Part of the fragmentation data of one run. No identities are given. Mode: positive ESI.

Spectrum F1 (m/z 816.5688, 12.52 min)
816.5602=9999; 814.5529=4616; 813.5594=4875; 760.5097=1554; 759.5035=3232; 756.5388=1271; 754.5377=1099; 753.5347=993; 704.4324=1081; 647.3721=1152; 644.4170=1188; 539.2645=1560; 445.2658=886; 362.1610=810; 324.1148=1064; 323.1135=3369; 306.1057=1218; 305.1038=4587; 283.1178=1442; 277.1095=1578; 265.1118=810; 259.0945=2464

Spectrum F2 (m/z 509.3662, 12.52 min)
509.3593=9999; 507.4646=463; 507.3660=896; 507.3272=963; 470.3352=1875; 469.3309=2383; 397.2312=1359; 285.1131=642; 262.2644=329; 235.0924=679; 105.0693=381

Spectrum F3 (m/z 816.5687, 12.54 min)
816.5588=9999; 814.5513=3525; 813.5585=2807; 760.5044=2272; 759.5020=3654; 757.5417=1056; 756.5381=2364; 754.5392=1114; 753.5441=1231; 707.3931=1258; 647.3747=2384; 379.1753=1180; 362.1618=1604; 324.1181=1686; 323.1135=7421; 306.1056=1239; 305.1030=6440; 287.0923=1285; 283.1197=1146; 277.1068=1739; 259.0973=2539; 231.1000=1285

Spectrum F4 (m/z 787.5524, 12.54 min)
787.5449=9999; 784.6590=432; 783.5767=600; 729.5419=716; 728.5281=1509; 727.5222=1289; 706.5599=393; 705.5369=896; 676.4239=477; 644.4475=535; 616.3991=387; 593.4238=484; 563.2297=400; 485.3320=387; 417.2653=393; 379.2196=445; 333.2222=400; 305.1495=1147; 303.1682=490; 282.1501=600; 233.1152=509; 219.1916=612

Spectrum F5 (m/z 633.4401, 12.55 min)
633.4337=9999; 631.5885=1239; 631.4833=1564; 631.4373=961; 630.4656=880; 595.4726=670; 591.4649=494; 577.3715=453; 536.4951=393; 523.3197=453; 522.4119=420; 522.3094=779; 521.3072=1720; 480.3233=555; 465.2270=406; 409.1822=1943; 391.1648=440; 378.1811=521; 335.1164=474; 204.1394=393; 178.1567=406; 109.0982=596

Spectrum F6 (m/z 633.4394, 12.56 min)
633.4341=9999; 631.5903=1030; 631.4534=1540; 630.5573=428; 630.4800=857; 595.4813=643; 535.3924=394; 524.3400=470; 523.2717=456; 522.3145=1576; 521.3763=470; 521.3089=3054; 477.3305=442; 450.4214=518; 411.1952=532; 409.1820=1285; 383.3417=525; 379.2524=421; 315.1410=401; 297.1422=408; 189.0754=428; 167.1153=401

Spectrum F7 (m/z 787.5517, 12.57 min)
787.5436=9999; 785.5840=870; 729.5328=1156; 728.5275=1622; 727.5183=2344; 706.5525=1262; 705.5421=1739; 619.2985=1262; 615.3914=880; 593.4166=742; 514.3162=732; 497.3416=880; 417.2679=838; 323.1588=890; 306.1484=1262; 305.1490=3340; 277.1561=806; 259.1432=965; 219.1727=912; 175.1277=870; 146.1199=975; 107.0489=880

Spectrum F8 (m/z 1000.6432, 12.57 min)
1000.6375=9999; 998.6849=648; 997.6810=1304; 943.6286=603; 942.6213=580; 941.6315=1334; 940.6176=874; 889.5052=460; 888.5026=550; 880.5871=889; 828.4739=550; 444.1997=2192; 434.2146=482; 427.1967=626; 426.1889=543; 404.2094=445; 399.2100=1085; 399.1859=580; 398.1866=610; 394.3378=475; 370.2026=633; 277.2200=437

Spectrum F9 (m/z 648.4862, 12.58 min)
648.4795=9999; 646.6018=989; 646.4844=1037; 646.4205=3545; 645.5886=857; 645.5020=1499; 645.4335=867; 547.4879=829; 441.2961=980; 406.2237=1470; 394.2672=848; 379.2326=867; 378.2268=1866; 347.1744=989; 332.2235=1084; 322.1810=867; 305.1578=961; 304.1525=1178; 286.1434=2431; 259.1545=839; 190.1236=2300; 147.1173=1272

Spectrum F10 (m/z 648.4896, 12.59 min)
648.4824=9999; 646.5321=769; 646.4200=7245; 645.4565=1085; 632.6405=810; 481.2704=996; 407.2289=882; 406.2313=1158; 378.2273=3960; 364.1638=882; 350.1575=745; 347.1777=931; 322.1669=915; 304.1546=1166; 291.1157=939; 287.1477=939; 286.1430=3481; 258.1447=737; 245.1196=1109; 226.1213=761; 190.1221=3191; 188.1086=1522

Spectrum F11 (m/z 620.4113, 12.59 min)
620.4079=5302; 618.5552=720; 618.4578=1498; 618.4162=1693; 617.4789=2081; 617.4154=778; 606.4719=574; 605.5809=642; 364.1776=807; 360.1904=1867; 342.1852=1537; 306.2069=1391; 279.0806=574; 278.2241=584; 191.1868=584; 191.0521=613; 141.1061=603; 140.1063=9999; 135.1144=963; 111.1180=584; 109.0998=953; 105.0723=992

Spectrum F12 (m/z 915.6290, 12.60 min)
915.6227=9999; 913.6428=1262; 913.5898=1030; 912.6325=1396; 903.5227=1335; 860.6027=1410; 856.5912=2315; 854.5708=1139; 643.2262=4668; 642.2216=1629; 626.2206=1078; 625.2190=9081; 593.1964=2021; 583.2062=2832; 565.1985=1741; 418.1891=1875; 354.1669=1593; 351.1118=1225; 339.1521=1091; 311.1106=1177; 146.1181=968; 122.1034=1127

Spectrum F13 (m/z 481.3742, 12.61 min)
481.3680=9999; 479.4498=537; 479.3246=481; 479.2146=594; 464.4837=537; 444.4406=405; 313.1777=462; 255.2459=537; 169.1110=565

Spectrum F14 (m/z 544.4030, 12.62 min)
544.3974=9999; 542.4586=879; 542.4070=607; 541.5323=925; 541.4621=571; 485.3717=453; 475.2914=363; 435.3729=381; 363.1708=408; 291.1823=399; 286.1759=390; 285.2086=481; 243.2091=372; 203.1021=345; 147.1169=762; 122.0976=526; 121.1014=444

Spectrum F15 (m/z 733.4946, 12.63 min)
733.4876=9999; 731.5246=413; 730.5243=727; 674.4673=788; 673.4664=1291; 622.3671=426; 621.3593=1176; 618.4011=260; 617.4026=305; 562.3442=380; 561.3408=1124; 509.2359=295; 449.2144=366; 297.0971=779; 280.0908=455; 279.0865=2925; 261.0775=417; 251.0915=383; 235.0965=561; 233.0811=383; 207.1011=554; 189.0895=302

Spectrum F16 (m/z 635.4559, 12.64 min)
635.4494=9999; 633.5696=213; 633.4328=3652; 632.5808=155; 591.4448=162; 579.3768=245; 577.3661=197; 525.3386=173; 524.3255=437; 523.3241=1344; 522.3125=402; 521.3115=934; 467.2520=166; 450.3141=234; 447.2362=171; 411.1952=345; 410.1811=190; 409.1788=164; 353.2311=472; 347.1827=153; 140.1062=183; 115.0386=210

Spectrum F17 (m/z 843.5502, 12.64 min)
843.5406=9999; 841.7262=266; 841.6468=325; 839.6319=228; 726.5197=222; 717.4101=240; 620.2976=220; 567.2504=799; 566.2452=4143; 565.2438=8730; 564.2308=489; 537.2463=313; 523.2577=325; 522.2562=1016; 521.2541=1678; 505.2499=521; 504.2470=3535; 503.2445=7157; 494.2860=231; 491.2099=407; 279.0857=220; 122.0954=220

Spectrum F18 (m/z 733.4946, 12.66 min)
733.4871=9999; 731.5295=431; 730.5231=705; 674.4680=445; 673.4642=1305; 621.3637=561; 618.3972=414; 563.3420=242; 562.3469=340; 561.3413=1168; 449.2161=248; 297.0971=563; 280.0885=309; 279.0867=1659; 261.0754=395; 251.0932=318; 235.0961=492; 233.0808=421; 215.0705=220; 207.1019=639; 205.0867=445; 189.0921=289

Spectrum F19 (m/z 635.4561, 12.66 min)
635.4503=9999; 633.4410=9306; 632.4494=736; 592.4507=713; 579.3842=903; 523.3202=2441; 521.3107=1561; 482.3447=836; 451.3303=1705; 411.1951=1527; 409.1827=1583; 391.1718=903; 385.2442=680; 353.2296=1137; 349.1089=658; 347.1830=669; 295.1878=836; 242.9892=747; 237.8549=680; 110.0679=713; 108.0804=1003; 97.0624=658

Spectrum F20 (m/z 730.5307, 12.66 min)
730.5220=3789; 728.5041=995; 727.5248=839; 674.4669=1512; 673.4631=3672; 621.3582=1304; 618.3992=1182; 617.4028=1056; 561.3370=2846; 449.2189=978; 353.1600=1390; 297.0966=2464; 280.0900=1152; 279.0867=9999; 261.0730=2268; 251.0927=1182; 235.0966=930; 233.0816=1660; 217.0867=1368; 207.1024=1833; 191.0723=900; 189.0918=1121

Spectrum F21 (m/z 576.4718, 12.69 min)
574.4852=726; 574.4086=435; 573.5115=845; 573.4579=1050; 573.3925=598; 561.4928=401; 533.4105=1255; 532.4071=3056; 531.4055=9999; 531.2512=384; 431.4376=487; 354.1861=401; 345.2059=615; 291.1980=1102; 273.1860=709; 227.2014=666; 206.1181=435; 177.0249=444; 111.1137=393; 107.0826=410; 105.0763=487; 105.0011=1605

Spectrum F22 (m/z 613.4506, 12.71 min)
611.5945=3925; 611.4227=6687; 611.3201=5705; 611.2781=4478; 610.5924=6194; 610.4986=2759; 609.5096=3925; 581.2224=3681; 565.6100=3497; 553.3904=3619; 531.3977=3312; 425.2424=3066; 408.2476=2759; 356.2256=3556; 332.2239=3741; 331.2238=9999; 306.2203=2884; 305.2105=6869; 191.0623=4600; 179.0289=2944; 149.0564=4540; 111.1194=3619

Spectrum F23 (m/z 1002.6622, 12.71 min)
1000.6281=9999; 999.6555=1100; 998.6660=1493; 947.6168=1431; 943.6350=3755; 942.6285=1866; 941.6389=1535; 884.6312=1514; 444.1975=2032; 416.2019=1576; 404.2056=2095; 398.1868=1224; 386.1917=1306; 368.9074=1473; 358.2040=1348; 356.1750=1452; 353.1954=1701; 347.1502=1141; 341.2004=1909; 340.1842=1079; 327.8766=1224; 185.1318=1161

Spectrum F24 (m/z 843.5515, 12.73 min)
840.5416=134; 839.6293=145; 568.2518=131; 567.2507=926; 566.2471=3986; 565.2437=9999; 564.2354=373; 537.2470=145; 523.2546=195; 522.2561=659; 521.2535=2556; 506.2451=161; 505.2458=710; 504.2464=3181; 503.2434=7685; 493.2018=140; 492.2145=478; 491.2071=433; 477.2662=166; 475.2471=142; 259.0954=157; 122.0957=137

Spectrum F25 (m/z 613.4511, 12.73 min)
613.4435=9999; 611.4320=1311; 611.3333=372; 611.2989=260; 611.0679=244; 599.4720=277; 592.5952=285; 553.3943=451; 532.4102=248; 372.2962=240; 360.2908=335; 340.3173=327; 332.2288=393; 331.2274=1670; 306.2095=252; 305.2079=695; 284.2578=372; 195.0694=277; 191.0955=256; 191.0664=579; 165.0540=409; 145.0968=244

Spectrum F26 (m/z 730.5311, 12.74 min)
730.5205=6650; 728.5104=2895; 728.0046=851; 727.5183=1355; 674.4671=1066; 673.4644=3320; 621.3571=921; 618.3970=1038; 561.3371=1732; 297.0968=2457; 289.1408=921; 280.0877=991; 279.0865=9999; 261.0771=1600; 251.0921=1900; 239.0897=1022; 235.0990=823; 233.0806=2912; 215.0702=1225; 207.0999=946; 193.0850=775; 187.0750=1346

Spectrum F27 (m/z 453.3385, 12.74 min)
451.3824=1257; 451.2141=2000; 413.2619=975; 205.0473=1128; 189.0887=2615; 189.0501=1513; 188.0347=3078; 187.0368=9999; 135.1148=1128

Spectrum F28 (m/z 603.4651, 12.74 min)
603.4571=9999; 601.5360=1825; 601.4537=3147; 601.3826=646; 600.4581=589; 600.4101=762; 538.1042=876; 490.3066=747; 362.2989=819; 347.2191=2571; 325.2082=546; 319.2239=589; 291.1902=1048; 276.1166=661; 262.1754=646; 232.1324=1135; 207.0814=603; 176.1444=1063; 167.1018=819; 151.1557=546; 149.1321=632; 145.1073=833

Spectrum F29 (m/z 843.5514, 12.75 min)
843.5411=5527; 841.6544=101; 568.2586=141; 567.2492=619; 566.2471=3759; 565.2452=9999; 564.2343=329; 537.2474=283; 523.2617=165; 522.2556=651; 521.2532=2073; 505.2539=445; 504.2470=3022; 503.2451=8339; 493.2147=144; 492.2102=499; 491.2052=659; 477.2602=254; 351.0984=107

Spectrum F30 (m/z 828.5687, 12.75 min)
828.5588=9999; 771.5578=403; 770.5507=816; 769.5412=1003; 768.5362=1505; 718.4526=607; 717.4380=514; 716.4323=524; 658.4304=515; 657.4202=488; 656.4119=616; 374.1590=965; 346.1660=385; 335.1666=554; 334.1652=1089; 328.1533=522; 316.1533=362; 310.1430=350; 306.1670=409; 295.1208=684; 288.1605=350; 277.1085=421

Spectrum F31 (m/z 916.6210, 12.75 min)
916.6116=9999; 914.5947=3847; 913.6288=459; 857.5876=893; 856.5848=1190; 855.5787=413; 854.5695=421; 796.5703=569; 643.2287=1241; 626.2242=397; 625.2225=1452; 418.1870=413; 400.1740=368; 378.1916=901; 372.1823=502; 360.1802=1243; 354.1771=409; 342.1679=366; 332.1866=475; 321.1343=731; 314.1757=456; 303.1218=377

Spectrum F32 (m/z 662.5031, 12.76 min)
662.4954=9999; 660.6465=287; 660.4635=429; 659.4631=565; 623.5060=371; 621.4949=376; 551.3710=451; 550.3716=1737; 460.3781=574; 449.2820=371; 448.2947=429; 438.2460=1061; 421.3149=314; 420.3055=1127; 420.2365=318; 354.1890=283; 338.1610=283; 337.1609=884; 336.1775=597; 308.1831=1034; 249.1156=402; 224.0486=314

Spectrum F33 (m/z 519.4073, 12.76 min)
519.4017=9999; 517.4220=466; 517.3651=924; 516.3508=569; 477.3480=419; 238.1487=442; 237.1470=1880; 195.0990=411; 95.0837=561

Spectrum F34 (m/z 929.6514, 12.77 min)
929.6383=9999; 927.6583=1422; 926.6608=476; 871.6235=735; 870.6288=1355; 869.6211=3198; 847.6431=494; 809.6078=602; 757.4974=494; 735.5190=861; 675.4776=663; 609.2690=554; 563.3697=777; 549.2389=753; 479.3075=663; 461.3016=765; 452.2310=470; 367.1890=705; 350.1595=554; 349.1796=590; 237.1587=488; 122.0960=500

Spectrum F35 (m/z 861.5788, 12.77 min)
861.5681=9999; 859.6016=1323; 859.5293=1499; 858.6102=1147; 857.6400=786; 802.5519=870; 801.5449=1610; 690.4267=1027; 689.4172=1590; 623.2888=915; 587.2220=620; 577.2984=712; 504.2887=712; 503.2357=1073; 448.1991=703; 351.1068=1045; 325.1107=638; 298.1642=573; 259.0909=703; 191.0712=564; 147.1159=592; 139.9908=601

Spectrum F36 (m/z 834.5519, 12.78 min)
834.5424=7387; 832.5838=5146; 831.5778=9999; 830.5716=8656; 773.5187=1080; 771.5592=1300; 770.5489=840; 662.3931=788; 658.4258=980; 378.1929=744; 334.1653=1416; 316.1544=672; 306.1677=1232; 297.1325=924; 296.1216=1020; 295.1173=5082; 288.1567=788; 278.1129=876; 277.1073=2536; 260.1609=836; 259.0967=1461; 249.1124=888

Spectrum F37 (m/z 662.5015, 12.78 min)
662.4960=9999; 660.6252=1070; 660.5067=995; 660.4565=1023; 659.5809=648; 659.4943=911; 659.4548=1089; 563.4990=610; 562.5033=601; 551.3813=582; 550.3723=1953; 448.2994=685; 438.2439=864; 421.3007=545; 420.3080=2169; 379.1739=545; 337.1617=798; 335.2176=573; 312.3000=676; 308.1858=638; 260.1652=554; 123.1177=516

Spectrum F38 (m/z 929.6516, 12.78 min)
929.6401=9999; 927.6808=800; 926.6687=791; 873.5815=678; 871.6276=1017; 870.6253=1765; 869.6175=3225; 847.6371=600; 809.5923=687; 735.5227=791; 735.4866=617; 697.4730=826; 647.4558=791; 591.2764=713; 563.3713=782; 461.3042=913; 451.2394=991; 402.2071=652; 367.1922=835; 349.1710=2408; 304.1549=913; 122.0949=1391

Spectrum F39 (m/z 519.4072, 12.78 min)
519.4025=9999; 517.4236=590; 517.3721=2082; 517.3286=502; 516.4820=1104; 516.3928=1104; 237.1473=1192; 165.0891=865; 161.1317=752

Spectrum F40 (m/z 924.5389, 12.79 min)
924.5328=3845; 922.5304=5131; 922.0057=2273; 921.5274=9999; 920.5837=2624; 903.5084=1532; 869.6190=3364; 646.2413=1922; 645.2295=6196; 644.2285=3310; 643.2317=7612; 628.2204=1571; 627.2131=4455; 626.2218=6078; 625.2197=8935; 593.1985=1987; 584.2280=1559; 583.2093=2220; 565.2095=1324; 349.1680=2337; 303.1196=1402; 217.1090=1532

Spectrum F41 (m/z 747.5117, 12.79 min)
745.5356=2140; 744.5408=2663; 712.3800=617; 711.3778=2452; 710.3829=5659; 709.3782=9999; 695.3477=298; 694.3506=312; 693.3477=682; 635.3721=305; 633.4062=509; 632.4102=767; 520.2910=339; 460.2670=305; 295.1195=475; 251.0863=448; 249.1154=359; 233.0784=390; 207.1333=319; 189.0984=309; 179.1106=349; 122.0947=814

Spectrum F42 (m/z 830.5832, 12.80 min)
830.5759=9999; 828.5614=5527; 771.5563=757; 770.5526=1763; 769.5422=611; 768.5396=1144; 719.4615=483; 718.4453=396; 659.4250=385; 658.4268=854; 656.4133=435; 374.1591=637; 352.1740=439; 335.1702=809; 334.1666=1772; 316.1541=439; 306.1691=541; 295.1176=1363; 288.1574=413; 277.1067=661; 270.1454=609; 249.1109=579

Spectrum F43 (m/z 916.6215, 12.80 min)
916.6104=9999; 914.5989=3913; 912.6334=877; 857.6069=529; 856.5909=1181; 854.5684=848; 804.4954=627; 796.5714=539; 643.2310=1523; 625.2212=1975; 583.2071=730; 578.3054=632; 563.2606=828; 537.1969=686; 536.2537=558; 378.1882=1146; 360.1818=671; 332.1877=593; 321.1337=652; 314.1776=754; 303.1203=882; 275.1277=877

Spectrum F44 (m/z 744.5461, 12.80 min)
744.5388=9999; 742.5226=5151; 709.3797=1085; 688.5112=463; 687.4764=737; 686.4510=587; 684.5121=468; 633.4161=1050; 632.4146=1567; 631.4045=513; 630.3953=1115; 520.2845=776; 518.2776=767; 348.1431=538; 334.1681=811; 308.1469=523; 269.1031=562; 251.0904=1279; 207.1363=607; 146.1167=543; 122.0951=981; 118.1222=1075

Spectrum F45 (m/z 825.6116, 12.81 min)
823.5711=2627; 771.5582=2712; 770.5503=9999; 769.5413=2221; 768.5365=6030; 718.4500=2077; 716.4318=2164; 710.5305=2668; 658.4290=4228; 655.4070=2539; 546.2998=2280; 486.3575=2568; 374.1583=3088; 352.1748=3476; 334.1649=6406; 332.1467=4616; 316.1555=3391; 306.1703=2712; 288.1629=2005; 286.1400=2107; 270.1502=1861; 242.1581=2656

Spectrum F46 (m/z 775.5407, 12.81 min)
775.5331=9999; 773.7563=443; 773.6057=941; 773.5510=570; 773.5246=579; 773.4135=706; 772.5510=606; 771.5656=669; 719.4669=516; 706.4832=624; 687.5655=534; 664.4148=1601; 663.4173=2181; 647.4376=434; 551.2836=633; 516.3900=471; 514.4092=407; 454.3952=443; 421.1486=498; 252.1438=742; 150.1274=660; 146.1164=2344

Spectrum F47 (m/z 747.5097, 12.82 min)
747.5040=9999; 745.5437=1496; 744.5397=2274; 743.5276=517; 711.3789=735; 710.3854=851; 709.3809=2203; 689.4859=270; 688.4911=541; 687.4795=878; 636.3839=307; 635.3804=550; 632.4117=320; 576.3586=298; 575.3559=796; 523.2504=293; 269.1011=629; 252.0957=409; 251.0925=3491; 233.0814=514; 223.0964=366; 205.0866=1168

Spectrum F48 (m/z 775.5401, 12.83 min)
775.5336=9999; 773.5880=811; 773.5167=462; 773.4327=637; 772.6066=409; 771.6143=637; 721.3414=382; 664.4174=858; 663.4120=1977; 603.3862=416; 602.3659=583; 551.2803=904; 533.2802=583; 516.3848=409; 435.3555=416; 407.2354=583; 336.1408=382; 252.1431=436; 250.2571=543; 201.1050=422; 147.1204=402; 146.1184=1448

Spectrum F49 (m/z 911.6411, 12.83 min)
911.6347=9999; 909.6288=945; 857.6026=1250; 856.5998=1063; 851.6116=1388; 592.2645=1200; 572.3941=1604; 477.3225=2607; 477.2584=895; 433.2303=1014; 418.1924=1407; 415.2243=1712; 400.1794=876; 387.2371=876; 378.1922=886; 370.2201=925; 360.2189=1083; 360.1776=1043; 358.1643=1260; 354.1665=984; 341.2276=1240; 146.1158=925

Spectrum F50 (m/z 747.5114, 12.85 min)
747.5020=9999; 745.5386=539; 744.5364=795; 743.5280=212; 710.3864=233; 709.3788=695; 689.4928=216; 688.4866=669; 687.4788=1421; 636.3779=324; 635.3748=855; 632.4100=189; 576.3593=352; 575.3541=1100; 464.2313=208; 463.2300=445; 269.1026=910; 252.0946=889; 251.0922=4516; 233.0809=734; 223.0961=468; 205.0859=1224

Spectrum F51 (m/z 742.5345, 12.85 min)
687.4784=1675; 684.5135=819; 665.4985=441; 635.3732=1189; 633.4093=411; 632.4095=1034; 631.3998=508; 630.3959=1565; 575.3550=1710; 573.3857=507; 572.3868=473; 553.3691=618; 518.2747=443; 463.2270=972; 381.2231=531; 308.1493=643; 269.1030=1810; 251.0920=9999; 233.0795=1247; 223.0975=659; 205.0860=2494; 177.0895=482

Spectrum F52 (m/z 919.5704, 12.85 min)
919.5579=9999; 917.6187=4384; 916.6111=5961; 915.6172=1789; 645.2291=2281; 644.2324=2785; 643.2310=7402; 642.2203=1859; 627.2177=3012; 626.2247=2634; 625.2194=6796; 604.2659=1279; 584.2070=1424; 583.2078=2861; 578.2873=1972; 564.2650=1134; 563.2711=1203; 549.2459=1431; 535.2626=1670; 506.2671=1891; 491.2407=1329; 477.2692=1020

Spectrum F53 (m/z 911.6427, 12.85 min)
911.6337=9999; 855.5876=897; 851.6173=931; 804.4960=812; 747.5154=1261; 609.2757=837; 573.3943=1041; 572.3871=2369; 478.3199=1421; 477.3170=2893; 474.2469=863; 433.2292=1142; 418.1881=871; 415.2225=2683; 388.2403=804; 387.2272=1142; 378.1892=1167; 369.2160=1515; 360.1807=1455; 341.2170=1515; 316.2302=863; 146.1215=863

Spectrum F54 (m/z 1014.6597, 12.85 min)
1014.6455=9999; 1012.6951=510; 1011.6851=911; 1010.6824=468; 956.6628=460; 955.6498=1137; 954.6222=1990; 895.6298=468; 591.2668=585; 476.2240=635; 458.2162=602; 434.2252=585; 416.2061=1689; 398.1947=1062; 388.1766=451; 381.2098=510; 380.1933=560; 371.2111=660; 370.2094=652; 352.1898=493; 291.1096=619; 121.0733=585

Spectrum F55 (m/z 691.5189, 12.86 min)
691.5122=9999; 689.6647=796; 689.5811=724; 689.5013=3330; 688.5444=736; 688.4998=881; 661.4909=856; 606.2896=1472; 605.2825=3161; 591.5425=868; 545.2553=1278; 427.3031=796; 426.3023=1170; 411.2659=1339; 391.2570=1074; 358.2337=712; 263.0226=1182; 262.0276=844; 261.0229=844; 256.2377=760; 146.1154=965; 122.0952=760

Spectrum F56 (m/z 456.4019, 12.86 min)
456.3961=9999; 301.1418=593; 257.2711=776; 256.2628=3513; 220.1607=445; 218.1651=1186; 213.0776=741; 182.1860=680; 165.1700=427; 130.1205=401; 95.0913=593

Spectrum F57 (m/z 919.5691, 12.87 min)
919.5596=9999; 917.6177=2888; 916.6151=4184; 915.6335=2500; 645.2331=2849; 644.2333=4973; 643.2331=8925; 642.2234=2617; 627.2206=2053; 626.2211=3879; 625.2220=7162; 604.2682=1522; 583.2124=2578; 579.2917=1450; 578.2919=1916; 564.2755=1178; 536.2452=1276; 535.2697=1736; 518.2313=1224; 507.2706=1185; 477.2664=1716; 303.1181=1289

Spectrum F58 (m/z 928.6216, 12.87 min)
928.6129=9999; 926.7714=367; 926.6578=702; 925.6453=509; 925.5441=687; 924.5302=631; 870.6284=483; 869.6013=815; 868.5879=1152; 756.4730=335; 696.4393=545; 646.2310=649; 628.2220=640; 608.2625=338; 391.1963=335; 390.1907=1179; 373.1886=548; 372.1771=1428; 354.1710=767; 344.1855=959; 326.1729=524; 298.1819=551

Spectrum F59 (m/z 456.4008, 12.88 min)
456.3966=9999; 453.3163=268; 257.2706=565; 256.2646=2646; 220.1630=309; 218.1681=507; 182.1902=728; 136.8276=361; 131.0712=344; 116.1033=332; 109.1012=274

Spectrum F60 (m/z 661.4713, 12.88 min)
661.4631=9999; 659.5456=1230; 659.4830=1339; 658.6099=903; 658.5503=1636; 658.4996=1052; 575.3837=467; 550.3471=740; 549.3386=1783; 507.3256=709; 489.3126=491; 478.3329=460; 477.3212=934; 377.1985=631; 364.2142=529; 312.2861=522; 308.1530=514; 297.2003=638; 269.1011=1277; 251.0908=818; 205.0900=506; 193.1332=467

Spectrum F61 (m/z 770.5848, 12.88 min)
770.5787=9999; 768.6160=911; 768.5499=1094; 767.6276=1094; 767.4285=911; 727.5495=1240; 726.5537=1081; 666.5249=1701; 663.4059=2951; 662.3621=1118; 623.4073=1106; 551.2751=1263; 533.2642=1276; 512.3179=826; 477.3141=1081; 455.2292=948; 391.2870=1276; 382.2227=790; 325.0909=2272; 307.0850=814; 261.0790=851; 146.1159=2126

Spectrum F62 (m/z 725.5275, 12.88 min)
722.5580=1208; 722.4860=1432; 666.5274=1736; 596.4098=1086; 554.4030=1583; 553.3713=1686; 512.3570=1177; 441.2519=1432; 438.2845=1512; 382.2230=1289; 381.2290=3320; 311.1118=1249; 308.1516=2732; 293.1746=1137; 270.1053=2071; 269.1025=9584; 252.0958=1787; 251.0915=9999; 250.1465=1848; 233.0801=2335; 223.0976=1533; 205.0856=2488

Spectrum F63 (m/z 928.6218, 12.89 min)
928.6153=9999; 926.6661=426; 925.5326=319; 924.5363=393; 870.6159=423; 869.6006=1043; 868.5931=1503; 809.5740=483; 808.5737=426; 756.4680=484; 696.4434=306; 408.2015=413; 391.1956=408; 390.1925=2096; 373.1822=307; 372.1811=1511; 355.1741=379; 354.1733=765; 344.1892=1189; 327.1787=516; 326.1754=1175; 308.1646=342

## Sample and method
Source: Cyanobacteria
MS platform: maXis
Preparation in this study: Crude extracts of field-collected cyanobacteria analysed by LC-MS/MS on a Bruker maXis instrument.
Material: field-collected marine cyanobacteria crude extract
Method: maXis LC-MS/MS
Dataset: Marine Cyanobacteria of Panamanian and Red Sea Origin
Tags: cyanobacteria
